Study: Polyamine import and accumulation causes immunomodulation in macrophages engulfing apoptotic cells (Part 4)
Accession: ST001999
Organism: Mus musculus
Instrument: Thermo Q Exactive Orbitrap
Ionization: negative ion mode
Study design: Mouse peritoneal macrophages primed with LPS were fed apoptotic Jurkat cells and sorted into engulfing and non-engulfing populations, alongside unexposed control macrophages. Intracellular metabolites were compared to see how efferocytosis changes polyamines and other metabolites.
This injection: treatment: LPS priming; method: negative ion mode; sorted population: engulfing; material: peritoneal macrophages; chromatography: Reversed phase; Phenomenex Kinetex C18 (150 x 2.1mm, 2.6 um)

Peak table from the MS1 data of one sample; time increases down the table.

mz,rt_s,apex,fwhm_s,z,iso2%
70.011,175,1.2e4,3,-,-
202.072,176,7.9e4,81,-,-
190.072,176,7.8e4,81,-,-
162.077,176,7.7e4,84,-,-
286.215,176,2.6e4,2,-,-
269.212,176,1.9e4,2,-,-
144.065,176,1.6e4,28,-,-
374.281,176,1.6e4,2,-,-
175.073,176,1.5e4,3,-,-
185.065,176,1.4e4,23,-,-
96.027,176,1.2e4,10,-,-
148.033,176,1.1e4,4,-,-
301.238,176,1.4e5,2,1,-
511.472,176,1.2e5,2,1,-
365.264,176,8.0e4,72,1,38
351.220,176,7.2e4,3,1,-
216.088,176,4.9e4,83,-,-
114.008,176,2.8e4,5,-,-
265.147,176,1.7e4,32,-,-
168.040,176,1.7e4,11,-,-
219.088,176,1.5e4,34,-,-
224.068,176,1.5e4,21,-,-
174.049,176,1.5e4,6,-,-
259.095,176,1.3e4,7,-,-
176.093,177,3.3e4,81,-,-
153.991,177,1.1e4,8,-,-
160.033,177,1.2e4,5,-,-
195.051,177,1.1e4,3,-,-
217.084,177,2.3e4,83,-,-
169.014,177,1.7e4,12,-,-
201.052,177,1.6e4,15,-,-
122.046,177,1.4e4,17,-,-
226.092,178,1.8e4,41,-,-
106.070,178,1.8e4,15,-,-
391.316,178,1.7e4,16,-,-
178.025,178,1.3e4,3,-,-
611.543,178,3.0e4,3,-,-
222.078,178,1.5e4,10,-,-
133.022,178,1.3e4,6,-,-
242.115,178,1.2e4,3,-,-
195.067,179,1.3e4,5,-,-
265.095,179,1.6e4,11,-,-
159.041,179,1.5e4,5,-,-
164.056,180,4.0e4,81,-,-
131.060,180,1.5e4,8,-,-
150.041,180,1.3e4,8,-,-
184.025,180,2.0e4,12,-,-
173.009,180,1.6e4,9,-,-
156.019,180,1.4e4,3,-,-
175.098,180,1.3e4,5,-,-
122.023,180,1.3e4,4,-,-
164.009,180,1.3e4,5,-,-
115.075,180,1.1e4,4,-,-
249.089,180,1.9e4,23,-,-
135.944,180,1.7e4,23,-,-
202.109,180,1.5e4,40,-,-
125.017,180,1.2e4,12,-,-
132.899,180,1.2e4,10,-,-
256.095,181,1.7e4,50,-,-
126.066,181,1.6e4,11,-,-
178.025,181,1.6e4,11,-,-
187.098,181,1.5e4,17,-,-
253.120,181,1.3e4,7,-,-
120.027,181,1.2e4,13,-,-
105.027,181,1.1e4,5,-,-
89.994,181,1.8e4,28,-,-
168.999,181,1.4e4,3,-,-
70.011,181,1.4e4,11,-,-
102.001,182,1.8e4,13,-,-
235.073,182,1.3e4,5,-,-
276.100,182,1.1e4,5,-,-
148.038,182,1.1e4,3,-,-
192.077,182,1.5e4,16,-,-
147.055,182,1.4e4,4,-,-
280.095,182,1.2e4,8,-,-
185.070,182,9.7e3,4,-,-
106.036,183,1.7e5,6,-,-
255.099,183,2.5e4,58,-,-
183.041,183,1.5e4,18,-,-
253.084,183,1.8e4,40,-,-
259.094,183,9.9e3,3,-,-
82.003,183,1.7e4,3,-,-
193.036,183,1.1e4,6,-,-
125.009,184,1.0e4,3,-,-
804.575,184,1.4e4,6,-,-
122.030,184,1.2e4,6,-,-
214.084,185,1.2e4,4,-,-
96.027,185,1.0e4,4,-,-
154.040,185,1.0e4,4,-,-
94.924,185,1.2e4,4,-,-
160.033,185,1.1e4,2,-,-
179.093,185,1.1e4,5,-,-
269.248,186,3.6e4,3,-,-
199.081,186,1.5e4,50,-,-
124.058,186,1.3e4,18,-,-
242.115,186,1.1e4,7,-,-
276.100,186,1.4e4,2,-,-
190.061,186,1.5e4,11,-,-
377.290,186,1.5e4,20,-,-
114.008,187,3.1e4,5,-,-
155.000,187,2.4e4,63,-,-
130.049,187,1.7e4,10,-,-
144.065,187,1.7e4,6,-,-
68.994,187,1.4e4,19,-,-
179.020,187,1.6e4,12,-,-
254.079,187,1.3e4,3,-,-
116.924,188,4.2e4,17,-,-
267.111,188,1.4e4,10,-,-
197.082,188,1.4e4,2,-,-
156.065,188,1.3e4,6,-,-
241.120,188,1.4e4,5,-,-
154.040,188,1.2e4,3,-,-
151.069,188,1.1e4,4,-,-
195.067,189,1.5e4,2,-,-
148.033,189,1.4e4,10,-,-
122.023,189,1.4e4,6,-,-
253.095,189,1.7e4,20,-,-
176.082,189,1.5e4,10,-,-
125.927,189,1.3e4,4,-,-
222.078,189,1.2e4,4,-,-
109.059,189,1.2e4,5,-,-
276.100,190,1.4e4,5,-,-
165.004,190,1.5e4,12,-,-
269.248,190,6.8e4,3,-,-
201.052,191,1.2e4,4,-,-
253.120,191,1.1e4,3,-,-
214.084,191,1.4e4,4,-,-
135.062,191,1.2e4,7,-,-
226.073,192,2.5e4,59,-,-
71.012,192,1.6e4,8,-,-
153.991,192,1.5e4,13,-,-
185.065,192,1.4e4,3,-,-
99.007,192,1.3e4,14,-,-
193.036,192,1.1e4,3,-,-
175.098,193,1.5e4,5,-,-
106.048,193,1.4e4,3,-,-
245.079,193,1.2e4,5,-,-
131.060,193,1.5e4,7,-,-
154.040,193,1.1e4,2,-,-
122.046,193,1.4e4,4,-,-
205.965,194,2.0e4,22,-,-
179.020,194,1.9e4,4,-,-
150.049,194,1.5e4,19,-,-
208.062,194,1.4e4,11,-,-
115.075,194,1.5e4,9,-,-
242.115,194,1.3e4,4,-,-
150.041,194,1.3e4,3,-,-
87.044,194,1.2e4,3,-,-
173.009,194,1.8e4,9,-,-
168.040,194,1.7e4,17,-,-
201.052,194,1.7e4,4,-,-
96.044,194,1.5e4,22,-,-
125.009,195,1.7e4,15,-,-
143.106,195,1.7e4,16,-,-
94.924,195,1.5e4,6,-,-
67.012,195,1.3e4,4,-,-
140.985,195,1.4e4,3,-,-
106.009,196,2.2e4,38,-,-
102.001,196,1.8e4,20,-,-
136.033,196,1.5e4,4,-,-
185.070,196,1.3e4,3,-,-
99.006,196,2.7e4,12,-,-
116.932,196,3.1e4,4,-,-
106.050,196,1.7e4,15,-,-
217.072,196,1.4e4,6,-,-
153.991,196,1.2e4,3,-,-
131.043,197,6.5e4,62,-,-
239.068,197,1.8e4,40,-,-
156.065,197,1.5e4,5,-,-
259.094,197,1.5e4,7,-,-
267.111,197,1.3e4,5,-,-
199.081,197,1.9e4,7,-,-
122.023,197,1.4e4,11,-,-
82.003,197,1.3e4,6,-,-
93.021,197,1.2e4,6,-,-
101.982,197,6.9e4,38,-,-
215.068,197,3.5e4,56,-,-
92.926,197,2.2e4,28,-,-
144.065,197,1.8e4,18,-,-
67.000,197,1.7e4,29,-,-
182.949,197,1.6e4,22,-,-
92.010,198,3.4e4,45,-,-
159.041,198,2.1e4,11,-,-
192.052,198,1.8e4,48,-,-
171.041,198,1.7e4,6,-,-
235.073,198,1.5e4,26,-,-
195.067,198,1.3e4,2,-,-
197.046,198,1.3e4,2,-,-
224.068,198,2.0e4,28,-,-
305.126,199,2.4e4,21,-,-
122.046,199,1.7e4,10,-,-
176.082,199,1.5e4,12,-,-
253.095,199,1.7e4,10,-,-
94.924,199,1.5e4,3,-,-
174.886,199,1.5e4,23,-,-
116.924,200,4.6e4,15,-,-
162.053,200,1.9e4,35,-,-
265.148,200,1.6e4,29,-,-
105.027,200,1.6e4,8,-,-
253.103,200,1.5e4,5,-,-
132.899,200,1.3e4,5,-,-
111.038,200,1.9e4,73,-,-
270.111,200,1.7e4,38,-,-
278.115,200,2.4e4,39,-,-
203.068,200,2.1e4,58,-,-
192.077,200,1.5e4,11,-,-
175.098,200,1.4e4,10,-,-
279.111,201,3.2e4,34,-,-
159.999,201,2.3e4,43,-,-
509.361,201,2.0e4,33,-,-
257.115,201,1.7e4,20,-,-
179.020,201,1.7e4,4,-,-
185.065,201,1.5e4,4,-,-
153.867,201,1.4e4,4,-,-
156.006,201,1.3e4,5,-,-
227.068,201,2.9e4,58,-,-
256.095,201,1.6e4,13,-,-
67.000,201,1.5e4,2,-,-
220.083,201,1.4e4,5,-,-
185.070,201,1.3e4,3,-,-
125.899,201,1.2e4,2,-,-
209.057,202,2.2e4,35,-,-
208.062,202,1.6e4,10,-,-
210.041,202,1.3e4,2,-,-
106.051,202,2.0e4,6,-,-
116.001,202,1.6e4,2,-,-
141.922,202,1.4e4,6,-,-
225.053,202,1.3e4,2,-,-
147.006,203,1.5e4,4,-,-
197.046,203,1.1e4,2,-,-
116.932,204,3.3e4,10,-,-
116.932,204,2.9e4,10,-,-
214.084,204,1.8e4,11,-,-
214.109,204,1.7e4,9,-,-
152.082,204,1.4e4,7,-,-
174.049,204,1.4e4,3,-,-
154.040,204,1.4e4,11,-,-
194.046,204,1.3e4,3,-,-
225.089,204,1.3e5,81,-,-
174.077,204,9.1e4,83,-,-
144.043,204,4.3e4,37,-,-
124.026,204,2.6e4,41,-,-
253.084,204,1.9e4,23,-,-
190.061,204,1.7e4,15,-,-
253.120,204,1.6e4,2,-,-
188.046,204,1.3e4,3,-,-
180.030,204,1.3e4,3,-,-
255.232,204,1.2e4,2,-,-
219.088,204,1.1e4,2,-,-
68.994,205,1.7e4,6,-,-
222.078,205,1.5e4,5,-,-
125.899,205,1.5e4,5,-,-
182.949,205,1.4e4,3,-,-
165.985,205,2.1e4,41,-,-
135.944,205,1.9e4,13,-,-
168.040,205,1.8e4,8,-,-
156.065,205,1.7e4,7,-,-
95.006,205,1.6e4,4,-,-
197.082,205,1.5e4,23,-,-
124.003,205,1.8e4,7,-,-
106.048,205,1.5e4,4,-,-
162.049,206,1.7e4,32,-,-
97.027,206,1.6e4,29,-,-
148.038,206,1.6e4,4,-,-
196.062,206,7.8e4,59,-,-
114.008,206,6.1e4,19,-,-
69.016,206,1.9e4,53,-,-
237.089,207,6.3e4,80,-,-
82.003,207,1.8e4,13,-,-
153.029,207,3.1e4,54,-,-
162.053,207,1.9e4,10,-,-
125.009,207,1.7e4,5,-,-
195.067,207,1.5e4,7,-,-
329.269,208,1.2e5,3,1,-
379.252,208,5.7e4,4,-,-
319.240,208,3.5e4,3,-,-
218.067,208,2.6e4,35,-,-
199.081,208,1.7e4,4,-,-
179.020,208,1.6e4,3,-,-
176.065,208,1.6e4,13,-,-
220.083,208,1.4e4,3,-,-
84.027,208,1.7e5,80,-,-
567.535,208,1.1e5,2,1,-
211.073,208,9.8e4,59,-,-
613.559,208,9.7e4,3,1,-
187.073,208,8.7e4,79,-,-
139.014,208,4.0e4,51,-,-
314.246,208,2.2e4,2,-,-
249.089,208,1.5e4,3,-,-
153.991,208,1.3e4,5,-,-
160.062,208,1.1e5,81,-,-
144.043,208,4.5e4,3,-,-
231.099,208,2.2e4,26,-,-
282.110,208,1.9e4,46,-,-
201.052,208,1.7e4,6,-,-
68.995,208,1.4e4,5,-,-
183.067,209,5.4e4,81,-,-
189.088,209,2.3e4,80,-,-
85.998,209,2.2e4,55,-,-
206.067,209,2.2e4,38,-,-
226.092,209,2.2e4,30,-,-
129.044,209,1.9e4,74,-,-
91.002,209,1.6e4,6,-,-
266.116,209,3.6e4,80,-,-
254.115,209,2.5e4,67,-,-
147.038,209,2.5e4,37,-,-
276.100,209,1.5e4,13,-,-
122.023,209,1.4e4,5,-,-
252.100,209,1.0e5,53,-,-
108.032,209,8.7e4,57,-,-
214.073,209,6.1e4,80,-,-
201.088,209,5.8e4,81,-,-
76.986,209,4.1e4,54,-,-
187.081,209,3.5e4,79,-,-
141.922,209,1.7e4,3,-,-
136.033,209,1.6e4,15,-,-
198.077,210,1.3e5,83,-,-
238.084,210,5.0e4,51,-,-
227.104,210,4.7e4,83,-,-
85.028,210,1.8e4,62,-,-
124.003,210,1.8e4,12,-,-
190.061,210,1.7e4,9,-,-
239.068,210,1.7e4,16,-,-
167.056,210,1.9e4,48,-,-
109.058,210,1.4e4,9,-,-
158.059,210,1.2e4,2,-,-
253.084,210,2.3e4,12,-,-
148.025,210,2.1e4,18,-,-
242.115,210,1.3e4,4,-,-
207.051,210,1.2e4,2,-,-
160.910,211,1.3e5,54,-,-
202.036,212,2.4e4,38,-,-
96.031,212,5.0e4,35,-,-
180.040,212,4.3e4,39,-,-
118.023,212,3.2e4,34,-,-
122.030,212,1.8e4,3,-,-
89.994,212,1.8e4,7,-,-
130.049,212,1.7e4,6,-,-
253.120,212,1.2e4,6,-,-
158.911,212,1.4e5,51,-,-
146.054,212,1.2e5,71,-,-
199.073,212,7.9e4,81,-,-
160.050,212,7.0e4,83,-,-
142.025,212,2.4e4,13,-,-
253.095,212,1.9e4,13,-,-
125.899,212,1.8e4,5,-,-
217.072,212,1.6e4,9,-,-
192.088,212,1.5e4,4,-,-
175.098,212,1.4e4,3,-,-
150.049,212,1.3e4,8,-,-
116.001,212,1.3e4,4,-,-
67.012,212,1.1e4,3,-,-
174.041,213,6.9e4,36,-,-
114.008,213,6.3e4,7,-,-
123.038,213,5.3e4,56,-,-
144.043,213,4.9e4,4,-,-
187.025,213,2.8e4,21,-,-
170.010,213,2.0e4,26,-,-
194.046,213,1.4e4,7,-,-
176.082,213,1.3e4,2,-,-
121.003,213,1.6e5,35,-,-
121.058,213,5.3e4,83,-,-
117.027,213,4.4e4,38,-,-
176.045,213,3.8e4,53,-,-
146.010,213,1.6e4,4,-,-
156.065,213,1.5e4,6,-,-
214.036,213,1.4e4,3,-,-
125.927,213,1.3e4,2,-,-
214.092,213,2.4e4,58,-,-
125.898,213,2.4e4,4,-,-
142.025,213,2.3e4,10,-,-
509.361,214,1.7e4,7,-,-
135.038,214,4.9e4,60,-,-
191.020,214,1.8e4,4,-,-
131.060,214,1.6e4,12,-,-
173.065,215,4.4e4,53,-,-
129.032,215,3.4e4,19,-,-
293.126,215,2.2e4,53,-,-
143.107,215,1.4e4,3,-,-
158.059,215,1.3e4,2,-,-
241.120,215,1.2e4,4,-,-
156.006,215,1.9e4,3,-,-
96.019,215,4.4e4,47,-,-
164.009,215,2.1e4,32,-,-
96.027,215,1.5e4,3,-,-
176.020,215,1.4e4,3,-,-
145.038,216,3.6e4,46,-,-
132.006,216,3.7e4,20,-,-
181.051,216,2.7e4,40,-,-
120.008,216,1.7e4,5,-,-
120.027,216,1.7e4,21,-,-
196.025,216,1.5e4,6,-,-
79.016,216,9.0e4,38,-,-
187.061,216,7.3e4,83,-,-
68.995,216,1.5e4,5,-,-
114.029,216,1.5e4,4,-,-
184.025,217,2.9e4,21,-,-
235.073,217,1.6e4,6,-,-
210.041,217,1.4e4,3,-,-
148.001,217,1.3e4,7,-,-
